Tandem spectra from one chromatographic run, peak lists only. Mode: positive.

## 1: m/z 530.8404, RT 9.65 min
90.9751 : 14
158.9628 : 28
161.0234 : 4
175.0007 : 4
190.9235 : 6
226.9529 : 100
227.9550 : 10
228.9446 : 4
231.0243 : 5
237.9546 : 4
244.9689 : 4
277.8735 : 4
294.9411 : 6
302.1415 : 4
326.9341 : 5
329.2455 : 4
362.9391 : 10
367.1019 : 4
395.9864 : 4
440.1860 : 4
464.0460 : 5
493.2808 : 5

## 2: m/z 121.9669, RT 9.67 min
120.9660 : 7
120.9904 : 9
121.9651 : 100
122.0998 : 25

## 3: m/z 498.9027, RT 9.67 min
90.9763 : 49
91.9821 : 8
158.9657 : 30
184.9784 : 8
193.0861 : 7
216.9013 : 6
221.1147 : 6
226.8513 : 9
226.9538 : 100
230.9639 : 10
232.9031 : 6
272.2528 : 6
284.8161 : 10
296.0956 : 6
316.9304 : 6
320.8736 : 6
362.9300 : 24
365.1869 : 6
430.8956 : 6
435.0456 : 7
495.8074 : 7
496.3189 : 9

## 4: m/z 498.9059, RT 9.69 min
80.9473 : 5
90.9769 : 22
101.0739 : 6
118.9692 : 5
120.9922 : 5
158.0126 : 6
158.9672 : 24
180.0724 : 7
216.9248 : 8
226.9163 : 8
226.9513 : 100
227.9461 : 6
233.0273 : 6
245.9886 : 7
284.8210 : 7
362.9294 : 27
432.9982 : 6
496.2846 : 6
496.3368 : 12
496.8382 : 6
497.0293 : 6
497.3463 : 8

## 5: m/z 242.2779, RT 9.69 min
85.1001 : 100
90.9760 : 53
99.1146 : 26
129.0420 : 25
161.0674 : 37
169.0746 : 25
172.9871 : 67
173.0199 : 28
201.9201 : 36
214.9863 : 30

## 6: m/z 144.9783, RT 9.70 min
121.9661 : 100
123.9644 : 8
131.9616 : 11
144.9819 : 27

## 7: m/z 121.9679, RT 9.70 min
77.9330 : 6
103.9475 : 9
121.9652 : 100

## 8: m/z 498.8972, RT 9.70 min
90.9750 : 29
132.9673 : 7
137.0075 : 7
137.0534 : 7
153.0048 : 9
158.9658 : 73
162.0544 : 8
184.8969 : 7
208.9138 : 10
226.9509 : 100
265.0321 : 9
294.9438 : 12
296.8760 : 7
298.9754 : 9
331.0245 : 7
362.9241 : 24
370.7850 : 8
431.1020 : 7
435.1279 : 8
490.8095 : 7
496.2856 : 8
496.3488 : 9

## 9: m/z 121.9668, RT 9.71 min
95.0583 : 5
121.9662 : 100

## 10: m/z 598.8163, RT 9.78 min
90.9774 : 20
158.9621 : 18
185.8933 : 3
195.9725 : 12
200.9457 : 4
226.9519 : 100
227.0286 : 3
227.9598 : 9
282.9356 : 4
293.1256 : 4
294.9437 : 12
302.2010 : 5
324.0158 : 5
337.1052 : 4
362.9281 : 25
394.8916 : 4
430.9048 : 7
435.0843 : 4
465.1773 : 4
527.1234 : 4
532.2805 : 8
595.4966 : 7

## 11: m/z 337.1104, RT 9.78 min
102.8501 : 3
107.9629 : 2
120.8540 : 2
133.0140 : 3
135.0049 : 2
152.0134 : 2
158.9657 : 2
190.9128 : 4
200.9554 : 4
203.0724 : 2
239.1295 : 2
254.9841 : 3
264.1032 : 2
269.0783 : 4
270.9842 : 3
286.9678 : 3
295.8040 : 2
321.1394 : 2
321.1656 : 2
335.0468 : 2
335.1284 : 2
337.1068 : 100

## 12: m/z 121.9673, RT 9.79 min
121.0753 : 4
121.9434 : 5
121.9668 : 100
122.0746 : 6
122.1000 : 4

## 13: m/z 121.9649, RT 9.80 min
80.0499 : 5
82.0645 : 7
98.9506 : 3
121.9653 : 100

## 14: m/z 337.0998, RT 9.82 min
132.9861 : 83
135.0017 : 61
142.0725 : 85
144.9861 : 59
169.0352 : 100
179.0644 : 44
191.0329 : 68
200.9532 : 63
226.9505 : 66
255.0632 : 46
258.7749 : 76
268.9247 : 54
268.9707 : 46
281.1302 : 61
291.0504 : 51
292.0872 : 71
296.3305 : 39
335.1830 : 66
335.2185 : 46

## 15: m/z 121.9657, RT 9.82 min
121.9659 : 100
122.0947 : 4

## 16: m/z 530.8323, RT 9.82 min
90.9774 : 8
105.0113 : 3
158.9644 : 17
190.9687 : 5
200.9502 : 4
226.8786 : 3
226.9003 : 4
226.9529 : 100
227.9571 : 4
251.9585 : 4
296.8668 : 4
362.9245 : 4
384.9258 : 3
487.0172 : 3
490.9385 : 3

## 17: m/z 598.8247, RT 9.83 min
90.9763 : 14
132.9912 : 7
134.9919 : 10
158.9632 : 16
184.8920 : 5
191.0346 : 8
200.9610 : 7
226.9519 : 100
235.9638 : 5
253.8300 : 5
267.9717 : 5
294.9408 : 19
295.9072 : 5
362.9292 : 31
394.8908 : 6
430.9061 : 16
444.9971 : 5
461.8735 : 8
462.8961 : 5
465.2113 : 6
510.9217 : 6
597.0195 : 9

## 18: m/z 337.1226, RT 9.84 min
99.0831 : 76
111.0796 : 71
126.0918 : 68
135.0050 : 100
148.0803 : 50
172.9603 : 59
200.9775 : 76
240.1744 : 88
269.0053 : 56
269.0823 : 62
308.0959 : 76
320.1535 : 53

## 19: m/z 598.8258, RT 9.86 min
90.9725 : 17
158.9641 : 36
162.9976 : 7
226.9513 : 100
230.9822 : 5
274.9114 : 6
294.9394 : 20
295.8969 : 5
301.0093 : 6
308.9500 : 5
329.0008 : 5
362.9267 : 43
394.8903 : 8
430.9127 : 13
465.0032 : 7
504.9048 : 6
538.2045 : 7
538.2933 : 6
543.5098 : 10
556.9371 : 6
596.6169 : 9
597.0167 : 6

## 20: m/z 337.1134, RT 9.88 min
90.9774 : 74
132.9885 : 57
152.0033 : 100
162.9120 : 61
163.1410 : 48
200.9100 : 50
210.1166 : 50
236.9819 : 57
252.9700 : 43
263.1660 : 48
268.9655 : 46
269.0049 : 70
319.2816 : 48
335.3167 : 39

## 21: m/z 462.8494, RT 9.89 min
90.9760 : 28
120.9886 : 4
139.9702 : 3
158.9636 : 58
159.9681 : 4
226.9526 : 100
227.9582 : 4
243.9397 : 4
294.9518 : 4
326.8767 : 5

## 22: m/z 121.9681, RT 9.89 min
121.9654 : 100
122.0023 : 5
122.0699 : 13
122.0988 : 24

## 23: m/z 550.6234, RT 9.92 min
145.9696 : 3
158.9619 : 3
176.0639 : 2
216.9233 : 3
226.9496 : 6
243.9349 : 3
252.1479 : 2
270.0804 : 3
283.2800 : 2
293.1101 : 2
298.3492 : 7
303.1183 : 2
345.2342 : 3
351.0150 : 2
371.0952 : 2
382.9294 : 2
425.0133 : 3
502.9852 : 2
509.0052 : 2
510.9839 : 2
536.1801 : 2
550.6258 : 100

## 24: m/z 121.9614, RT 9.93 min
121.0724 : 6
121.9659 : 100
122.0703 : 5
122.0882 : 14

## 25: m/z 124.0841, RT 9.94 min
83.0601 : 1
84.0313 : 1
95.0620 : 1
95.0859 : 1
96.0788 : 1
107.0618 : 1
124.0868 : 100

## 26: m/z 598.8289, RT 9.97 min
81.0304 : 5
90.9774 : 22
120.9910 : 5
129.9728 : 5
158.9661 : 37
200.9542 : 6
205.9900 : 6
226.9041 : 5
226.9528 : 100
230.9945 : 7
294.9455 : 7
295.9084 : 6
324.8874 : 5
327.1104 : 6
336.9273 : 8
362.9290 : 32
364.9380 : 6
375.0216 : 5
430.9167 : 14
532.9959 : 6
595.3925 : 6
596.5972 : 6

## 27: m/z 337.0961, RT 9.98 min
90.9775 : 60
97.1012 : 66
134.9924 : 70
135.0110 : 36
158.9622 : 34
170.9722 : 60
175.0340 : 49
190.9896 : 51
198.9866 : 47
200.9438 : 42
202.9805 : 42
254.9938 : 45
268.9689 : 40
269.0731 : 32
308.0909 : 100
335.1800 : 40
335.2159 : 42

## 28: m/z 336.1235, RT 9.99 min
78.9897 : 14
80.9491 : 12
82.9454 : 12
85.1028 : 10
90.9744 : 14
134.9844 : 7
135.0043 : 9
158.9661 : 10
162.0996 : 9
184.8832 : 10
184.9122 : 12
198.9785 : 7
200.9395 : 12
212.2032 : 8
226.9243 : 8
254.9831 : 7
263.2189 : 12
266.1017 : 11
317.2142 : 10
334.1897 : 8
336.1250 : 100

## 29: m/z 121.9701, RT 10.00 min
82.0641 : 73
83.0580 : 96
100.9479 : 77
102.0020 : 96
118.9652 : 100

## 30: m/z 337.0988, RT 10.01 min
90.9750 : 4
135.0036 : 4
166.9925 : 3
197.1162 : 2
200.9505 : 2
251.1335 : 2
269.0026 : 2
269.0686 : 2
270.9889 : 2
293.1978 : 3
303.2997 : 3
308.1562 : 2
334.2243 : 4
335.1949 : 3
335.2561 : 3
337.1037 : 100

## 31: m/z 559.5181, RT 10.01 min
90.9776 : 16
129.9830 : 9
132.9866 : 7
158.9636 : 50
184.8883 : 12
214.0240 : 8
226.9513 : 28
233.1198 : 9
269.0579 : 8
276.9584 : 10
294.9405 : 8
337.1012 : 7
352.8994 : 13
352.9695 : 8
353.2490 : 8
354.8996 : 18
362.9247 : 16
380.8845 : 9
388.9538 : 9
437.2164 : 9
557.5013 : 12
559.5188 : 100

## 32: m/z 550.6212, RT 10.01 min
90.9784 : 2
115.9616 : 2
144.9939 : 2
158.9620 : 4
216.1046 : 1
216.9186 : 2
226.9531 : 2
255.0420 : 2
279.0103 : 2
298.3473 : 14
304.9742 : 2
326.8792 : 2
330.9837 : 2
346.9825 : 2
412.7554 : 2
420.1787 : 3
535.5836 : 2
547.3897 : 2
548.0992 : 2
548.6183 : 2
548.9781 : 2
550.6285 : 100

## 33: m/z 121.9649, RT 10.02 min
82.0648 : 11
103.9513 : 9
109.9869 : 11
121.9652 : 100

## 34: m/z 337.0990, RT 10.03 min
90.9759 : 55
132.9888 : 53
135.0057 : 67
140.9025 : 42
158.9704 : 53
165.0722 : 75
169.0373 : 53
191.0668 : 60
198.0210 : 48
200.9513 : 100
203.0577 : 65
213.1116 : 45
214.0809 : 70
252.8725 : 45
266.9704 : 83
267.1212 : 58
268.9980 : 40
269.0700 : 45
270.0044 : 45
280.1204 : 55
335.3162 : 40

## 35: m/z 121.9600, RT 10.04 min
96.0809 : 100

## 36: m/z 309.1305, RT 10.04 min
90.9744 : 6
107.9511 : 6
107.9714 : 10
123.0433 : 5
172.9803 : 7
173.0790 : 5
194.0281 : 7
195.9775 : 5
213.9776 : 5
236.1766 : 8
240.9194 : 9
240.9668 : 4
242.8502 : 5
243.9433 : 5
284.9918 : 5
307.1446 : 15
309.1341 : 100

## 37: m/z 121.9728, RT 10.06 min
120.9883 : 5
121.9646 : 100
122.0634 : 11
122.0908 : 6

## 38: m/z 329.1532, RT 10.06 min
90.9767 : 100
91.0320 : 5
91.9817 : 5
158.9666 : 49
159.9675 : 5
190.8908 : 7
190.9123 : 13
191.8992 : 6
225.1105 : 6
235.9585 : 6
266.8909 : 4
281.8916 : 5
283.0203 : 5
286.9088 : 5
305.9716 : 5

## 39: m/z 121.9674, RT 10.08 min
121.0771 : 3
121.9663 : 100
122.0602 : 6
122.0762 : 4
122.0947 : 11

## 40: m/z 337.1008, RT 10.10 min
109.1046 : 88
152.0224 : 55
202.9696 : 85
226.9511 : 48
268.9922 : 91
269.0703 : 58
270.9448 : 70
277.1493 : 100
280.2147 : 52
302.2910 : 58
317.2072 : 67
335.1902 : 52
335.3568 : 67

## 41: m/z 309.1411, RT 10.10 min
80.9479 : 53
91.0537 : 58
152.9648 : 58
172.9781 : 100
175.9227 : 86
217.0766 : 67
240.9288 : 58
240.9655 : 58
246.9897 : 81
295.1389 : 67

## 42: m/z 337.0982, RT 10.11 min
132.9804 : 51
135.0028 : 79
149.0540 : 54
200.9521 : 100
200.9774 : 69
204.0639 : 44
211.0189 : 54
269.0002 : 95
269.0491 : 56
269.9525 : 77
309.1692 : 72
335.1396 : 56
335.2188 : 74

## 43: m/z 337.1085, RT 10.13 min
113.1293 : 2
114.0914 : 1
135.0041 : 4
151.9982 : 1
182.9665 : 1
184.8960 : 1
188.9776 : 1
201.0490 : 1
202.0397 : 2
247.0339 : 1
263.1225 : 1
266.9648 : 1
268.9980 : 4
270.9752 : 2
279.1265 : 1
291.1148 : 1
321.2513 : 1
335.1077 : 1
335.2247 : 1
337.1044 : 100

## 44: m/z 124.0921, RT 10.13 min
82.0577 : 80
83.0617 : 88
97.0759 : 80
105.9497 : 100
107.0619 : 64

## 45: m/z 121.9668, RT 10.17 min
121.0790 : 7
121.9656 : 100
122.0702 : 12
122.0933 : 4

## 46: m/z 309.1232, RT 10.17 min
90.9759 : 85
140.9668 : 30
158.9623 : 33
172.9902 : 55
226.9585 : 38
236.1047 : 32
250.8738 : 37
251.1273 : 35
262.8845 : 27
263.0150 : 100
307.2267 : 32

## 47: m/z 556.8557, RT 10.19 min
90.9783 : 68
158.9659 : 71
184.8869 : 34
216.9210 : 43
226.9534 : 100
243.9411 : 18
254.9841 : 32
284.9549 : 25
308.9515 : 24
330.9676 : 21
341.9147 : 20
351.0075 : 32
352.8968 : 41
352.9673 : 19
362.9087 : 19
362.9473 : 18
418.9904 : 22
423.1965 : 20
514.9410 : 23
553.6562 : 21
554.3751 : 18
554.6292 : 18

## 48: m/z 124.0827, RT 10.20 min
83.0612 : 100
84.0802 : 19

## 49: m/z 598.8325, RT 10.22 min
90.9768 : 34
158.9647 : 40
198.0139 : 8
198.9585 : 7
226.8898 : 6
226.9506 : 100
241.0431 : 8
263.9650 : 7
268.9488 : 6
283.2726 : 10
294.9355 : 6
331.9629 : 7
336.9270 : 8
351.1003 : 5
362.9248 : 29
426.8057 : 5
462.8542 : 6
504.7543 : 5
504.9243 : 10
528.9290 : 6
529.0460 : 7
530.3515 : 5

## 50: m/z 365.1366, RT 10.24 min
90.9768 : 100
137.0542 : 4
158.9642 : 88
184.8914 : 6
193.1244 : 4
226.9103 : 4
226.9511 : 80
227.9503 : 6
228.9398 : 4
231.0581 : 4
296.9040 : 4
296.9919 : 7
298.9954 : 5
307.1572 : 4
319.0650 : 4
325.1666 : 5
358.7120 : 4
363.1822 : 5
365.1371 : 35

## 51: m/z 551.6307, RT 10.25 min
80.9485 : 4
184.8905 : 4
216.9272 : 4
218.8298 : 4
218.9121 : 4
226.9566 : 6
227.9641 : 3
236.9965 : 3
280.9424 : 3
298.3466 : 13
299.3539 : 7
319.1792 : 3
356.0285 : 3
389.1850 : 3
397.2442 : 4
412.9144 : 3
412.9942 : 5
434.8696 : 4
481.9937 : 4
482.2068 : 5
515.3219 : 3
551.6328 : 100

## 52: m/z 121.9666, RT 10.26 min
86.0278 : 11
98.9510 : 7
121.9671 : 100

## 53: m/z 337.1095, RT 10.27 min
82.9878 : 3
115.9657 : 2
132.9875 : 3
133.0864 : 2
135.0049 : 3
169.0318 : 2
186.1233 : 1
193.0911 : 3
200.9501 : 5
202.9729 : 2
203.0005 : 2
214.0710 : 1
244.8813 : 1
250.9611 : 1
261.1471 : 2
267.1041 : 2
270.9356 : 1
279.2014 : 1
292.1312 : 2
335.1833 : 1
335.2226 : 3
337.1082 : 100

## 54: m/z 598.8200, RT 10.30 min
90.9749 : 31
135.0014 : 6
158.9318 : 5
158.9647 : 24
196.9994 : 5
200.9571 : 6
226.9143 : 12
226.9499 : 100
227.9533 : 8
294.9331 : 9
303.9649 : 9
362.9254 : 33
394.9078 : 5
404.9155 : 7
430.9076 : 11
458.9527 : 6
460.9978 : 7
462.8845 : 5
482.8340 : 6
560.8794 : 5
596.3828 : 14
596.7784 : 7

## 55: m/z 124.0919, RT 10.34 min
83.0592 : 100
84.0613 : 44

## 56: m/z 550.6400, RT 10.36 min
80.9458 : 13
90.9765 : 12
147.0531 : 11
152.9627 : 13
159.1946 : 14
211.0584 : 11
216.9241 : 26
217.0477 : 18
226.9498 : 34
246.9947 : 15
253.2266 : 11
294.9442 : 17
298.3465 : 100
313.1442 : 12
316.8525 : 21
345.2419 : 20
412.0009 : 21
418.2670 : 15
418.9466 : 12
482.9878 : 13
513.7182 : 17
548.3765 : 17

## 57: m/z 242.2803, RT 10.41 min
85.0978 : 40
90.9766 : 41
106.9433 : 18
107.9673 : 100
152.9697 : 22
170.9997 : 13
175.0367 : 20
184.8837 : 22

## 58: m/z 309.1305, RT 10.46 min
89.0643 : 9
90.9757 : 25
107.9716 : 10
131.0110 : 8
158.9648 : 21
173.9706 : 7
179.0692 : 6
179.1102 : 10
226.9579 : 12
239.0511 : 6
240.0662 : 9
240.9421 : 6
258.9765 : 6
260.9564 : 6
266.1173 : 9
291.1750 : 6
307.1896 : 5
309.1312 : 100

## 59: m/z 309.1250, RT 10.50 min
91.9800 : 74
121.1000 : 66
172.9441 : 46
172.9591 : 46
175.0311 : 57
185.0443 : 57
202.8301 : 49
263.9526 : 60
306.2835 : 71
307.0991 : 54
307.1909 : 100

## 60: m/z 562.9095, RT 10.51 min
90.9762 : 10
158.9642 : 19
200.9495 : 3
226.9531 : 30
294.9457 : 6
362.9243 : 10
430.9123 : 15
515.3179 : 4
559.5181 : 100
560.3835 : 4
560.5223 : 68
561.3341 : 9

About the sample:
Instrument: impact
Method: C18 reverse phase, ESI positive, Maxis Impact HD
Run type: standard
Dataset: Malawi Legume Study
Repository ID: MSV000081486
